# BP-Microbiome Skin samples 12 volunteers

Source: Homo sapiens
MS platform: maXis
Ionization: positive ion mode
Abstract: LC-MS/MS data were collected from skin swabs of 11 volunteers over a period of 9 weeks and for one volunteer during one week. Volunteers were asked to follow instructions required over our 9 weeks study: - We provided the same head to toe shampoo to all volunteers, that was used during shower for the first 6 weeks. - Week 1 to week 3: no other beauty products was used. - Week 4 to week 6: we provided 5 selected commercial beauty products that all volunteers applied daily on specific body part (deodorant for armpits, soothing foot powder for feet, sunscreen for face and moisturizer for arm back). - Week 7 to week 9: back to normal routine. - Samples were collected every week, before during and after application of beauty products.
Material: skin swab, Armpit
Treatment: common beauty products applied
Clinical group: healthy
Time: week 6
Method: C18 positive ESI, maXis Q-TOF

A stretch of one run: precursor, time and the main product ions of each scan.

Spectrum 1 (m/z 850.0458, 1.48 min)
[
77.042 / 16
177.988 / 25
184.103 / 18
251.009 / 23
318.917 / 16
327.997 / 12
337.954 / 7
349.939 / 5
360.379 / 14
440.000 / 19
453.910 / 24
453.948 / 24
467.706 / 27
517.664 / 15
528.836 / 16
556.418 / 10
563.971 / 15
583.956 / 12
606.145 / 16
607.991 / 27
637.831 / 27
665.393 / 22
707.840 / 14
722.993 / 20
723.453 / 26
732.388 / 21
737.853 / 18
749.291 / 24
787.982 / 15
789.975 / 14
807.808 / 21
807.994 / 100
809.006 / 11
809.996 / 25
822.872 / 20
]

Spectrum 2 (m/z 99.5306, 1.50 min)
[
81.518 / 79
90.521 / 100
]

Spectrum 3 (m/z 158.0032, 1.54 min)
[
97.954 / 57
97.971 / 29
102.089 / 69
106.993 / 61
112.958 / 15
116.064 / 63
117.978 / 53
125.001 / 67
125.018 / 49
129.100 / 67
139.957 / 63
146.962 / 32
148.017 / 35
158.003 / 100
]

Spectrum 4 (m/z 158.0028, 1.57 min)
[
97.065 / 26
106.994 / 100
107.947 / 5
107.967 / 27
111.075 / 22
114.087 / 29
116.974 / 24
125.001 / 66
137.110 / 30
139.112 / 24
139.953 / 15
146.966 / 10
153.964 / 27
158.001 / 45
]

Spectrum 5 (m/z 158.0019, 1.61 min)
[
74.926 / 18
97.062 / 22
106.991 / 100
107.040 / 10
116.975 / 20
123.093 / 21
125.000 / 48
128.940 / 30
130.009 / 14
130.039 / 18
130.087 / 18
139.964 / 20
141.103 / 21
146.962 / 18
148.014 / 22
151.980 / 21
158.001 / 21
]

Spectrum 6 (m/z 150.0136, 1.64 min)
[
77.040 / 42
89.054 / 33
122.020 / 43
127.015 / 47
132.003 / 59
133.080 / 35
150.016 / 100
]

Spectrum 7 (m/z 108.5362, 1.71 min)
[
87.003 / 100
98.016 / 22
99.056 / 12
99.861 / 26
99.955 / 55
]

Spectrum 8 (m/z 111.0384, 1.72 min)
[
87.001 / 43
96.010 / 50
97.029 / 47
99.012 / 100
]

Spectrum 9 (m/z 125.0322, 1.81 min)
[
84.960 / 82
88.930 / 100
106.991 / 76
]

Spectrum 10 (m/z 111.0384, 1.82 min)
[
78.005 / 58
87.004 / 55
88.020 / 100
88.040 / 7
96.008 / 51
97.035 / 46
]

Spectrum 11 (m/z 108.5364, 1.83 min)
[
87.003 / 100
98.512 / 85
]

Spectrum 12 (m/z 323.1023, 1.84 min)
[
145.062 / 20
163.030 / 21
188.040 / 17
189.050 / 19
205.038 / 24
205.093 / 21
207.057 / 21
208.055 / 23
219.067 / 19
233.067 / 30
239.094 / 16
239.147 / 22
263.145 / 18
267.175 / 13
277.097 / 100
278.103 / 27
279.744 / 10
284.073 / 18
287.100 / 20
290.200 / 15
295.131 / 32
299.904 / 8
300.934 / 13
309.233 / 6
323.101 / 20
]

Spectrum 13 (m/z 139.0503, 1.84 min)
[
91.116 / 40
98.983 / 35
100.991 / 38
111.042 / 33
113.028 / 46
117.943 / 47
123.082 / 20
123.098 / 12
134.977 / 54
139.052 / 100
]

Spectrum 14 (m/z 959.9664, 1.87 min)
[
234.917 / 14
330.229 / 14
342.931 / 12
403.260 / 11
409.829 / 16
430.206 / 9
433.093 / 12
457.156 / 12
466.932 / 10
480.874 / 16
485.375 / 11
511.805 / 16
513.709 / 10
515.070 / 18
600.179 / 19
632.895 / 11
645.768 / 14
676.045 / 10
680.004 / 10
681.514 / 13
683.841 / 9
689.800 / 9
709.782 / 17
742.710 / 10
745.557 / 11
748.562 / 12
771.358 / 12
783.468 / 12
803.937 / 23
824.755 / 11
836.799 / 10
844.008 / 11
869.709 / 11
957.350 / 14
957.978 / 15
959.969 / 100
]

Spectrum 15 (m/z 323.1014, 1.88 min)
[
99.082 / 15
100.997 / 13
127.073 / 15
133.106 / 15
135.041 / 17
145.021 / 17
157.060 / 16
162.135 / 14
162.992 / 17
173.111 / 12
187.014 / 14
189.046 / 15
198.110 / 12
207.053 / 17
207.076 / 19
208.058 / 14
219.052 / 14
233.068 / 17
242.840 / 10
251.084 / 12
252.080 / 10
253.075 / 21
255.891 / 10
257.092 / 18
264.039 / 14
265.067 / 17
267.064 / 14
268.981 / 9
277.095 / 100
278.103 / 15
278.126 / 24
279.096 / 12
295.111 / 12
305.243 / 15
307.222 / 17
323.104 / 26
]

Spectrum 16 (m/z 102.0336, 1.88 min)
[
77.014 / 51
79.018 / 50
84.958 / 43
88.023 / 100
97.029 / 37
]

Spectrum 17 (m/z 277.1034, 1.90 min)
[
105.067 / 20
117.092 / 18
120.077 / 19
129.066 / 40
130.055 / 16
131.057 / 5
147.077 / 18
149.034 / 19
159.010 / 16
172.030 / 17
176.829 / 2
205.087 / 21
218.059 / 14
232.168 / 12
235.966 / 20
237.015 / 14
244.106 / 20
251.195 / 10
252.188 / 15
257.148 / 30
258.152 / 25
259.107 / 12
277.104 / 100
]

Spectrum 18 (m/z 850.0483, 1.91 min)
[
244.920 / 25
249.013 / 23
255.113 / 26
319.933 / 20
331.014 / 32
344.132 / 14
431.139 / 18
436.953 / 17
440.092 / 24
494.183 / 14
560.180 / 23
561.979 / 28
563.972 / 22
607.967 / 20
635.950 / 24
643.911 / 24
656.817 / 29
656.878 / 22
682.189 / 7
687.813 / 24
699.798 / 27
707.407 / 29
712.970 / 20
719.838 / 19
730.829 / 22
736.909 / 34
771.121 / 23
787.625 / 18
806.572 / 25
807.999 / 100
808.074 / 22
808.995 / 34
811.887 / 18
843.599 / 20
850.055 / 42
]

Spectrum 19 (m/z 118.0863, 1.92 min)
[
107.019 / 18
118.088 / 100
]

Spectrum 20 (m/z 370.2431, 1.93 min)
[
89.058 / 44
172.991 / 21
181.006 / 50
218.894 / 44
224.026 / 42
239.149 / 100
241.838 / 25
288.915 / 20
298.089 / 39
]

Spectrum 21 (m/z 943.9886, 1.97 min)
[
306.860 / 17
320.833 / 9
335.077 / 10
337.114 / 11
365.891 / 12
440.864 / 11
451.356 / 7
499.508 / 3
517.849 / 10
560.072 / 6
585.749 / 8
616.875 / 7
660.592 / 16
661.763 / 8
701.113 / 10
702.841 / 5
711.781 / 9
717.973 / 20
746.839 / 15
747.045 / 12
758.860 / 8
759.446 / 16
764.736 / 16
767.735 / 13
772.678 / 16
790.886 / 7
808.769 / 5
839.936 / 8
856.313 / 5
900.169 / 10
904.821 / 11
906.717 / 8
940.962 / 10
942.243 / 8
943.990 / 100
]

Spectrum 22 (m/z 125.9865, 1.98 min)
[
84.958 / 100
99.064 / 50
108.046 / 41
]

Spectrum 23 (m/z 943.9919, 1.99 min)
[
184.052 / 17
281.940 / 11
308.146 / 11
439.204 / 6
499.122 / 9
502.882 / 5
504.921 / 12
506.163 / 13
510.740 / 9
517.144 / 12
544.882 / 7
561.814 / 6
596.260 / 14
686.349 / 19
694.869 / 13
700.151 / 11
752.865 / 11
763.928 / 8
773.629 / 10
786.978 / 12
817.419 / 9
831.827 / 10
833.766 / 5
859.323 / 4
867.911 / 11
876.447 / 13
895.945 / 16
905.867 / 13
918.017 / 9
941.676 / 7
943.993 / 100
]

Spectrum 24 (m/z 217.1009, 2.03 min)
[
114.936 / 24
130.963 / 28
144.082 / 66
173.079 / 20
174.952 / 17
175.010 / 23
183.099 / 29
186.938 / 9
215.090 / 6
217.104 / 100
]

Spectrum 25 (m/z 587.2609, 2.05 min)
[
183.047 / 19
185.023 / 27
219.064 / 18
221.046 / 18
227.065 / 20
245.044 / 13
257.159 / 16
267.910 / 15
268.092 / 15
269.072 / 14
269.115 / 18
295.097 / 21
297.142 / 34
309.131 / 13
311.144 / 14
312.190 / 17
313.117 / 100
314.120 / 27
315.117 / 39
316.178 / 14
329.117 / 22
355.086 / 16
374.112 / 15
375.097 / 16
398.078 / 14
399.112 / 14
416.197 / 18
432.667 / 19
450.181 / 36
457.186 / 20
458.177 / 15
460.196 / 14
499.277 / 14
501.173 / 21
501.201 / 20
587.259 / 61
]

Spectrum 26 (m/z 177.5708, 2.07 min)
[
97.990 / 13
99.859 / 6
112.081 / 15
121.101 / 16
124.005 / 14
128.005 / 12
131.084 / 12
137.026 / 15
139.016 / 12
150.021 / 13
151.097 / 11
152.967 / 4
157.021 / 10
157.058 / 17
157.160 / 14
158.041 / 10
160.027 / 9
161.034 / 11
166.062 / 100
167.011 / 10
168.005 / 7
175.066 / 39
]

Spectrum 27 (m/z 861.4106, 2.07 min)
[
101.075 / 8
183.044 / 16
202.058 / 8
225.051 / 9
227.029 / 10
245.051 / 8
257.142 / 9
258.068 / 10
268.098 / 14
269.118 / 8
286.099 / 9
297.153 / 11
310.120 / 9
313.111 / 16
315.094 / 11
315.118 / 8
327.136 / 11
329.113 / 22
350.106 / 8
371.127 / 9
373.108 / 10
415.109 / 14
416.115 / 9
450.183 / 16
450.687 / 11
453.682 / 11
501.185 / 37
502.201 / 14
531.440 / 9
587.257 / 100
588.264 / 30
589.256 / 13
591.102 / 10
593.232 / 8
593.274 / 8
859.505 / 9
]

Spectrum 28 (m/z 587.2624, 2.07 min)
[
160.037 / 21
185.018 / 18
192.071 / 17
203.036 / 20
219.073 / 20
257.145 / 20
297.109 / 14
297.146 / 17
310.104 / 26
310.139 / 18
311.151 / 20
312.102 / 28
313.117 / 100
314.119 / 19
315.111 / 17
316.122 / 16
316.172 / 19
329.120 / 16
336.097 / 16
356.072 / 18
357.111 / 18
373.107 / 45
374.100 / 17
401.128 / 16
432.671 / 18
433.081 / 18
448.767 / 20
450.178 / 51
453.661 / 16
501.178 / 17
503.198 / 18
520.857 / 20
559.545 / 19
566.711 / 25
576.391 / 16
587.259 / 72
]

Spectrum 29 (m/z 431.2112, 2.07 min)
[
91.006 / 22
99.043 / 21
102.054 / 21
111.080 / 39
127.145 / 23
129.069 / 50
130.051 / 76
147.073 / 32
166.021 / 21
173.051 / 23
183.046 / 33
185.027 / 21
201.056 / 79
202.041 / 21
203.036 / 39
207.039 / 20
217.030 / 19
219.063 / 22
221.081 / 25
227.033 / 31
228.088 / 19
237.098 / 20
239.137 / 27
251.065 / 30
257.150 / 100
270.097 / 19
275.158 / 61
276.162 / 24
286.064 / 24
298.172 / 20
311.095 / 19
313.075 / 19
329.113 / 20
329.119 / 25
395.210 / 24
415.114 / 23
]

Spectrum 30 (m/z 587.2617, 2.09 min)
[
183.053 / 31
183.157 / 24
185.026 / 22
199.040 / 29
202.058 / 29
203.030 / 52
243.070 / 23
247.938 / 26
256.308 / 24
268.094 / 37
286.112 / 22
289.111 / 25
297.143 / 44
309.142 / 21
310.113 / 24
313.116 / 100
314.123 / 55
314.165 / 24
315.136 / 29
316.118 / 38
319.147 / 23
327.133 / 24
331.079 / 23
373.102 / 23
415.112 / 37
415.175 / 21
450.680 / 26
452.175 / 25
452.679 / 21
455.042 / 22
457.203 / 23
459.173 / 24
460.168 / 24
474.120 / 33
501.185 / 26
587.255 / 73
]

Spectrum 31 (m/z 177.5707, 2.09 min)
[
83.085 / 16
83.979 / 23
118.971 / 23
119.054 / 26
120.056 / 22
124.007 / 26
131.052 / 18
134.050 / 36
136.109 / 21
140.004 / 20
142.018 / 25
149.051 / 27
151.016 / 23
157.054 / 65
158.959 / 20
160.030 / 40
166.063 / 28
166.829 / 9
175.070 / 100
]

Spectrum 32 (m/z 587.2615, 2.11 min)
[
166.048 / 25
183.041 / 37
185.021 / 22
185.102 / 24
201.059 / 21
209.020 / 20
225.057 / 21
243.067 / 23
246.051 / 22
258.073 / 31
268.102 / 19
269.084 / 32
286.104 / 19
289.104 / 39
294.128 / 26
297.146 / 28
311.098 / 19
311.211 / 22
313.112 / 100
313.984 / 20
314.084 / 22
329.108 / 28
330.139 / 20
356.071 / 21
373.104 / 20
374.104 / 25
397.101 / 19
415.115 / 20
415.191 / 20
419.109 / 19
423.156 / 24
450.173 / 23
482.388 / 23
501.185 / 39
552.995 / 21
587.260 / 49
]

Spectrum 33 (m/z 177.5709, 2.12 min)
[
83.089 / 21
97.989 / 25
119.049 / 26
119.977 / 14
132.003 / 30
134.015 / 17
136.032 / 28
142.018 / 26
144.127 / 14
145.035 / 19
150.016 / 25
152.066 / 24
158.994 / 23
165.042 / 26
166.016 / 19
166.063 / 100
166.118 / 5
168.061 / 26
175.068 / 46
175.120 / 5
]

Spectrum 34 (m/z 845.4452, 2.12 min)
[
173.058 / 4
211.070 / 4
213.042 / 4
227.056 / 4
227.083 / 5
232.053 / 4
257.153 / 5
262.109 / 4
270.130 / 3
275.166 / 9
279.131 / 6
280.118 / 5
280.144 / 4
287.080 / 5
295.114 / 4
297.143 / 100
298.147 / 14
299.143 / 4
300.155 / 6
310.103 / 5
359.135 / 5
359.953 / 3
401.131 / 7
402.179 / 6
459.176 / 3
486.212 / 4
571.289 / 14
572.312 / 5
573.274 / 8
587.263 / 6
588.262 / 5
589.275 / 4
592.245 / 4
675.983 / 4
702.709 / 3
776.213 / 3
]

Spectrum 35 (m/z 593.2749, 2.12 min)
[
173.038 / 14
185.958 / 21
191.039 / 16
194.049 / 17
200.017 / 20
230.019 / 15
231.045 / 16
232.059 / 15
233.044 / 15
235.054 / 16
239.042 / 15
274.042 / 14
297.141 / 40
298.149 / 19
302.111 / 17
310.100 / 23
316.175 / 15
318.083 / 16
319.124 / 100
320.127 / 26
323.137 / 14
339.095 / 17
431.993 / 16
443.187 / 15
444.720 / 18
457.679 / 17
458.679 / 18
459.100 / 18
463.065 / 14
467.173 / 19
469.199 / 18
471.173 / 20
573.270 / 56
574.274 / 14
575.270 / 17
588.022 / 28
]

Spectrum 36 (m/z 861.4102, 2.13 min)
[
165.031 / 20
183.044 / 18
188.059 / 19
201.050 / 16
225.054 / 24
231.006 / 22
240.054 / 19
241.044 / 15
268.724 / 19
269.128 / 16
297.139 / 38
314.086 / 22
327.134 / 16
353.880 / 21
371.122 / 23
373.107 / 16
374.093 / 19
415.121 / 16
415.134 / 16
450.035 / 20
459.195 / 20
475.069 / 15
479.072 / 17
544.284 / 20
587.259 / 100
587.868 / 16
588.259 / 29
589.260 / 15
625.218 / 16
640.963 / 16
651.981 / 16
673.221 / 17
712.927 / 23
787.162 / 17
789.115 / 24
858.228 / 19
]

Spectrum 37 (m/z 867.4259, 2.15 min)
[
267.035 / 47
276.159 / 46
297.146 / 46
307.156 / 100
319.128 / 81
320.128 / 34
352.845 / 45
376.916 / 34
395.087 / 46
421.122 / 39
428.135 / 30
450.191 / 39
498.918 / 43
515.974 / 31
517.980 / 33
523.997 / 32
528.969 / 31
586.982 / 39
593.279 / 45
597.251 / 39
603.232 / 37
615.253 / 41
617.221 / 37
618.823 / 33
620.233 / 40
668.813 / 43
675.864 / 33
688.272 / 67
694.209 / 43
727.941 / 38
728.971 / 32
785.144 / 52
797.081 / 46
809.154 / 43
840.651 / 33
862.917 / 43
]

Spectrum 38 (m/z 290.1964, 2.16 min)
[
85.027 / 13
97.993 / 11
119.054 / 18
123.048 / 15
139.036 / 16
140.850 / 7
145.051 / 12
147.044 / 16
151.045 / 19
151.168 / 21
161.062 / 13
162.115 / 10
165.062 / 19
172.142 / 16
179.046 / 15
192.796 / 16
198.113 / 12
207.070 / 12
213.127 / 10
214.097 / 11
228.115 / 18
245.986 / 16
260.886 / 9
261.124 / 16
262.143 / 11
290.197 / 100
]

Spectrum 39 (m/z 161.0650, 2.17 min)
[
86.034 / 8
97.967 / 7
103.047 / 8
117.038 / 7
125.966 / 8
125.986 / 6
126.042 / 15
127.953 / 4
132.973 / 7
135.044 / 7
139.050 / 16
141.962 / 4
145.021 / 6
148.056 / 15
152.086 / 7
158.019 / 7
161.065 / 100
]

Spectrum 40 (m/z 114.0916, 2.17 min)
[
87.112 / 5
114.093 / 100
]
